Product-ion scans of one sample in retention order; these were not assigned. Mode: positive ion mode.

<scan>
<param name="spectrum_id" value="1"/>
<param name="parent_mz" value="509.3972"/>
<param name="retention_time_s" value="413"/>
<x>509.403 506.310 489.356 421.349 377.326 351.213 343.731 328.206 327.201 315.288 309.188 284.177 283.170 272.263 271.261 265.165 239.147 227.235 221.139 201.160 184.213 183.210 178.117 177.112 135.119 133.086 117.089 89.061</x>
<height>39 6 6 8 7 5 5 14 100 13 6 5 18 6 13 6 13 11 24 5 7 20 8 55 6 55 7 5</height>
</scan>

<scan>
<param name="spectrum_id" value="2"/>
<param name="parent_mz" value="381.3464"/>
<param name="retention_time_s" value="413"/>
<x>381.352 297.257 283.233 275.275 273.248 255.209 241.196 227.178 201.161 173.132 163.151 159.115 157.101 149.131 147.116 145.101 135.108 133.101 131.085 129.070 121.102 117.072 116.067 111.114 109.102 107.085 106.069 105.068</x>
<height>100 4 8 7 5 4 6 5 6 15 4 16 4 6 12 22 5 17 11 4 4 4 5 5 4 6 4 7</height>
</scan>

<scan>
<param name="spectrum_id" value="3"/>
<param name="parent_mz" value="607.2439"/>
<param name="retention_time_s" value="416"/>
<x>514.214 495.342 437.335 427.387 427.357 427.176 426.742 425.388 387.250 319.223 309.214 253.146 243.122 239.155 221.114 210.962 203.139 195.109 164.077 163.074 162.921 161.137 149.100 145.096 125.091 106.034 105.034 91.056</x>
<height>6 6 8 6 9 8 6 6 6 7 6 6 8 6 12 6 6 6 19 100 6 6 6 6 7 9 27 6</height>
</scan>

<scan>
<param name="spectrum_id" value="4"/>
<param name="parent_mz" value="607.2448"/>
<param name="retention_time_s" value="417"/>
<x>605.389 589.406 558.404 545.234 446.364 437.341 419.342 367.882 366.142 363.244 318.285 311.252 303.223 287.150 263.179 259.179 238.930 222.119 221.116 195.099 180.170 173.099 164.075 163.075 149.025 133.099 106.036 105.033</x>
<height>5 9 5 5 5 5 5 5 5 5 5 13 14 5 5 6 8 8 11 5 5 5 12 100 5 6 5 55</height>
</scan>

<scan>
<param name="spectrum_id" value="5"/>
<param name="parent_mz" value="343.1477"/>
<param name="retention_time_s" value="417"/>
<x>341.221 340.715 326.278 325.271 309.284 307.259 291.271 260.118 257.221 247.084 227.069 213.050 207.094 191.181 187.033 185.028 165.085 164.078 163.148 163.074 163.025 132.054 131.084 115.054 106.036 105.068 105.033 93.068</x>
<height>3 3 3 4 4 4 4 3 3 3 3 4 4 3 4 6 4 16 4 100 4 3 3 3 9 3 40 4</height>
</scan>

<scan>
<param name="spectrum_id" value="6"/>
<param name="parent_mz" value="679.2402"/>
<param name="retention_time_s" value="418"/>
<x>677.467 677.412 677.338 420.334 366.140 365.134 338.107 337.103 227.127 221.137 177.114</x>
<height>3 3 3 3 21 100 9 52 4 4 3</height>
</scan>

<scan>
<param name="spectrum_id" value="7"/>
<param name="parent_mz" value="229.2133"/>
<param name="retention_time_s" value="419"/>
<x>229.215 208.145 191.177 187.169 186.957 181.955 177.156 159.139 149.133 145.930 145.123 141.133 139.113 135.947 135.119 127.111 123.125 121.101 118.096 117.091 109.098 107.087 105.033 103.075 101.059 97.103 97.069 95.089</x>
<height>100 6 10 7 6 8 8 10 11 7 9 6 18 6 7 6 8 13 6 19 12 6 7 45 9 6 6 6</height>
</scan>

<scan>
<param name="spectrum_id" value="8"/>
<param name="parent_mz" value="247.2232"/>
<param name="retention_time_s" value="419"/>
<x>247.226 245.057 230.218 229.216 209.193 197.153 193.191 164.134 163.150 162.095 149.134 135.098 135.082 131.103 126.133 117.090 111.115 107.083 103.076</x>
<height>26 6 16 100 7 6 6 6 8 6 7 6 7 6 6 5 6 7 10</height>
</scan>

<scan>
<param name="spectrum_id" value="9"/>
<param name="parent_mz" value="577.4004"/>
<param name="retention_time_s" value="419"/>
<x>575.410 574.427 552.370 545.382 513.368 501.302 496.394 495.375 441.289 415.356 398.347 397.344 366.267 365.137 337.096 305.187 303.180 293.236 285.171 283.108 267.161 267.015 261.104 157.070 145.095 127.039 119.087 97.026</x>
<height>100 6 5 5 7 8 5 25 6 9 19 71 5 9 9 5 6 5 11 5 5 5 6 5 5 5 5 5</height>
</scan>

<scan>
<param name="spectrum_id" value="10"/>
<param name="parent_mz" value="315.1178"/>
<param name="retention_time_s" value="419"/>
<x>312.370 303.187 295.222 295.026 293.682 290.196 285.174 279.114 264.132 235.132 213.105 200.045 196.038 160.988 160.122 152.113 151.061 150.060 149.059 106.032 105.033</x>
<height>4 6 5 5 6 4 3 5 4 4 4 4 4 4 4 4 4 12 100 5 32</height>
</scan>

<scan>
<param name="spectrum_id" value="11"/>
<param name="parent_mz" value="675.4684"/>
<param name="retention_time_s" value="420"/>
<x>675.474 673.458 673.421 644.955 639.477 633.384 551.300 477.349 469.326 389.240 366.138 365.134 362.230 347.254 343.147 337.103 315.122 307.203 254.109 223.131 199.124 197.222 184.075 163.074 149.091 146.093 134.092 133.088</x>
<height>57 10 7 4 5 4 4 5 6 4 19 100 4 4 4 49 4 4 4 4 4 6 7 12 4 8 4 4</height>
</scan>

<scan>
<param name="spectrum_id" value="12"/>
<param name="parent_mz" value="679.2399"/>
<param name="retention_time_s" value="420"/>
<x>677.471 677.422 677.387 676.984 676.455 675.973 675.479 669.931 669.440 667.461 666.961 663.439 659.460 623.436 367.141 366.137 365.136 338.107 337.103 333.192 294.688 285.273 227.128 221.140 210.114 177.108 149.071 105.072</x>
<height>7 6 7 7 5 4 7 5 6 7 5 4 5 5 6 30 100 15 57 4 4 4 6 7 4 4 4 6</height>
</scan>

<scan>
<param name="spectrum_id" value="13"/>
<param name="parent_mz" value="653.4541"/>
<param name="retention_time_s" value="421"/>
<x>653.462 651.412 650.408 650.321 648.412 647.417 645.446 644.945 637.436 635.458 635.416 561.350 483.370 377.218 367.137 366.138 365.136 339.215 339.110 338.104 337.103 311.251 311.129 221.139 189.116 177.110 144.075 141.168</x>
<height>100 9 5 5 4 6 7 4 6 5 4 4 13 5 6 10 28 4 7 25 76 4 4 7 4 6 4 7</height>
</scan>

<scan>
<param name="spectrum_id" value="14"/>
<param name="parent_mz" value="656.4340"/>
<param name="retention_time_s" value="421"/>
<x>654.471 653.965 653.464 653.387 653.106 645.949 645.457 641.430 639.405 637.425 484.375 483.368 423.330 398.239 367.141 366.136 365.135 337.105 325.215 311.255 259.204 245.143 239.237 188.112 177.113 133.087 127.147 123.078</x>
<height>35 100 83 10 9 9 14 9 9 11 10 44 10 9 9 29 69 9 9 10 11 9 11 9 10 24 9 9</height>
</scan>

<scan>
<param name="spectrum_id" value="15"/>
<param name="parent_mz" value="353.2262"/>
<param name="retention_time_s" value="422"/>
<x>351.212 335.302 334.303 333.193 332.308 331.301 330.181 329.686 318.168 313.288 311.266 307.249 306.187 298.145 297.682 295.279 289.080 275.275 240.168 219.017 193.118 151.096 143.086 142.167 135.114 133.088 115.003 111.120</x>
<height>43 21 38 16 24 40 21 19 16 26 19 16 16 19 17 19 16 16 16 17 16 100 25 16 16 16 17 17</height>
</scan>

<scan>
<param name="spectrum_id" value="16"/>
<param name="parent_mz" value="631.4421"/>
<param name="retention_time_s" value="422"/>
<x>631.450 629.235 622.944 508.200 507.199 410.129 409.126 338.109 337.104 262.111 261.109</x>
<height>25 100 3 5 11 7 21 4 6 6 36</height>
</scan>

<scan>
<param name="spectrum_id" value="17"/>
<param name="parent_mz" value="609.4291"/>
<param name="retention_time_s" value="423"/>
<x>609.437 607.262 603.410 601.424 600.920 531.386 526.426 448.390 429.371 427.183 419.336 411.357 396.369 395.366 369.132 337.106 275.268 255.212 222.121 221.116 207.065 177.111 164.079 163.075 145.101 133.085 105.033 102.066</x>
<height>100 3 5 6 13 6 3 3 4 4 3 4 11 34 6 3 3 3 3 10 3 4 10 34 3 11 11 5</height>
</scan>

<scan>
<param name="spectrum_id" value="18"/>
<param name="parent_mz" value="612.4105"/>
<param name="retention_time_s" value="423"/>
<x>612.414 610.439 609.936 609.435 603.902 603.397 601.927 601.423 600.928 532.387 531.385 448.379 411.356 396.369 395.366 393.350 377.215 337.096 333.189 325.194 241.251 221.131 213.164 177.111 149.129 133.103 133.084 97.100</x>
<height>92 45 83 100 8 7 9 12 12 9 16 13 10 15 70 8 10 7 7 6 6 5 14 13 7 8 15 7</height>
</scan>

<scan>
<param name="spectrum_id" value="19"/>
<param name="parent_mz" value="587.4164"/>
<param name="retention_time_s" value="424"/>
<x>587.423 585.372 581.884 581.386 579.913 579.411 578.912 575.188 569.304 496.330 481.315 471.329 411.423 411.361 393.800 377.209 333.297 333.186 319.190 305.745 289.158 197.226 177.111 166.090 133.086 102.065</x>
<height>100 2 3 9 3 10 11 2 2 2 4 3 2 3 2 3 3 4 2 2 2 3 4 3 10 2</height>
</scan>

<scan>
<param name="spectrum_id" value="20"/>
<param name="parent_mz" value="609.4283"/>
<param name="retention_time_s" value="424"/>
<x>609.436 607.427 600.930 589.369 579.421 578.921 531.384 447.385 429.368 411.360 396.370 395.366 393.353 383.381 325.204 311.262 267.188 267.155 222.125 221.117 213.159 187.145 164.078 163.074 145.099 133.087 111.116 105.032</x>
<height>100 10 9 7 8 9 11 12 15 23 34 78 8 7 7 13 8 8 8 20 8 7 12 35 8 9 15 27</height>
</scan>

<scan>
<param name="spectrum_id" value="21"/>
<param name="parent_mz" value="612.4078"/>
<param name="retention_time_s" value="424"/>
<x>612.413 610.435 609.938 609.439 603.402 601.421 600.918 580.848 531.390 529.798 447.369 429.370 397.375 396.372 395.366 393.352 337.103 325.196 267.154 228.133 216.182 215.177 195.174 178.168 177.112 158.997 145.096 133.087</x>
<height>100 21 62 56 16 24 11 9 16 9 11 14 11 42 88 12 12 14 9 9 12 14 8 9 9 11 8 9</height>
</scan>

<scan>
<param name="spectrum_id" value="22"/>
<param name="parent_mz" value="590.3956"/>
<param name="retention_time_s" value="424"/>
<x>590.402 588.881 588.426 587.927 587.424 581.893 581.382 580.401 579.412 578.911 559.880 545.411 430.376 419.229 412.366 411.360 399.271 377.212 375.198 365.133 337.108 311.260 289.203 289.165 221.139 177.113 175.093 133.085</x>
<height>91 5 40 100 81 11 11 6 12 29 5 4 4 4 5 7 5 7 5 6 9 7 4 6 5 6 5 15</height>
</scan>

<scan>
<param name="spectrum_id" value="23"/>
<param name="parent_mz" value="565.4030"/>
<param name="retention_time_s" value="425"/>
<x>565.411 563.328 560.374 559.880 559.366 558.401 557.901 557.398 556.897 547.406 469.346 458.790 443.296 377.218 371.783 333.187 326.201 325.196 265.164 261.112 221.134 217.187 177.112 155.110 144.083 133.085 111.082 102.068</x>
<height>100 4 2 2 9 2 6 13 22 2 3 3 2 2 2 4 2 2 3 2 5 3 10 2 2 4 2 2</height>
</scan>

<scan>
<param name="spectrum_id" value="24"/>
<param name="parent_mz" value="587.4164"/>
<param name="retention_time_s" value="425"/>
<x>587.423 581.379 579.910 579.410 578.912 571.442 556.898 519.262 495.258 483.787 443.299 411.359 365.157 341.221 337.100 328.262 317.169 298.172 276.160 235.114 233.149 210.120 195.104 189.141 178.121 175.101 133.095 102.070</x>
<height>100 6 6 22 15 12 9 5 6 7 6 11 9 6 7 6 9 5 6 6 6 6 7 6 6 7 6 5</height>
</scan>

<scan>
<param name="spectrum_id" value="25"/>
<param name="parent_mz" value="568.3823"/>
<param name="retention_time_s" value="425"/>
<x>568.390 566.414 565.912 565.411 560.365 559.873 559.374 557.902 557.399 556.900 523.357 419.224 331.172 309.187 289.160 285.276 265.167 232.124 221.138 177.114 133.085 102.065</x>
<height>93 46 100 85 7 13 30 11 27 37 5 5 4 5 6 6 6 6 7 5 15 6</height>
</scan>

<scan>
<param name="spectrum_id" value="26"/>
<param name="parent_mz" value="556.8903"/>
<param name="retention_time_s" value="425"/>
<x>556.896 555.329 554.865 554.363 553.858 548.374 545.448 537.330 524.430 521.409 519.815 459.291 458.787 450.780 419.239 394.799 364.200 287.177 274.184 273.204 243.148 231.138 177.111 167.104 165.004 157.122 155.107 133.086</x>
<height>100 7 7 11 7 7 7 7 7 7 9 7 15 11 7 7 7 7 7 9 7 9 6 7 7 7 6 16</height>
</scan>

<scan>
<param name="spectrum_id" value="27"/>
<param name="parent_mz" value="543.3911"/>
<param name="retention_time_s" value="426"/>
<x>543.397 541.357 538.360 537.862 537.361 536.383 535.887 535.385 534.883 527.377 526.883 526.377 525.386 436.776 429.290 377.214 333.184 329.303 317.714 265.160 241.252 232.128 221.140 178.113 177.113 133.085 124.080 102.067</x>
<height>100 2 2 6 13 3 9 19 35 2 2 2 2 2 1 2 4 2 1 1 2 2 2 1 7 6 3 3</height>
</scan>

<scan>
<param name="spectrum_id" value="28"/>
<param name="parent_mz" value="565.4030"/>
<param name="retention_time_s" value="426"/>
<x>565.409 562.381 559.877 557.898 557.738 557.392 556.897 535.891 534.880 531.759 519.336 495.373 467.793 465.161 350.282 325.192 291.193 285.179 281.191 217.111 198.092 177.914 177.115 151.112 133.086 125.131 113.094 111.116</x>
<height>100 13 6 8 6 25 28 8 13 5 5 5 5 5 5 9 6 6 6 6 6 5 17 6 9 6 5 10</height>
</scan>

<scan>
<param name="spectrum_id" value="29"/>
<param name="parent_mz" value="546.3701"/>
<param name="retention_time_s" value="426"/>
<x>546.376 544.402 543.898 543.396 538.364 537.864 537.360 536.382 535.885 535.383 534.885 526.380 439.252 437.271 428.258 427.308 377.215 337.102 333.183 329.304 317.701 285.275 254.149 227.128 221.139 177.113 133.085 102.068</x>
<height>95 39 100 76 4 21 22 7 11 43 44 4 6 6 6 6 9 6 5 7 4 7 4 5 7 12 10 5</height>
</scan>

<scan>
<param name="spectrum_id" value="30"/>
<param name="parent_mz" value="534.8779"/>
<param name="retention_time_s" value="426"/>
<x>534.883 533.343 532.360 531.366 531.315 527.775 526.369 491.351 490.879 461.357 436.771 429.267 394.317 393.792 371.340 370.331 330.242 329.305 295.685 285.273 233.073 221.134 183.058 178.115 155.097 147.119 131.071 102.067</x>
<height>100 17 34 18 11 9 23 10 9 9 25 13 9 12 13 12 10 11 10 9 9 12 8 14 10 10 10 9</height>
</scan>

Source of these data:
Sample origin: Homo sapiens
Mass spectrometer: maXis
Preparation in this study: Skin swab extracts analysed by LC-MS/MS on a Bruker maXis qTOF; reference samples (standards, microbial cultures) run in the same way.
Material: skin swab
Study: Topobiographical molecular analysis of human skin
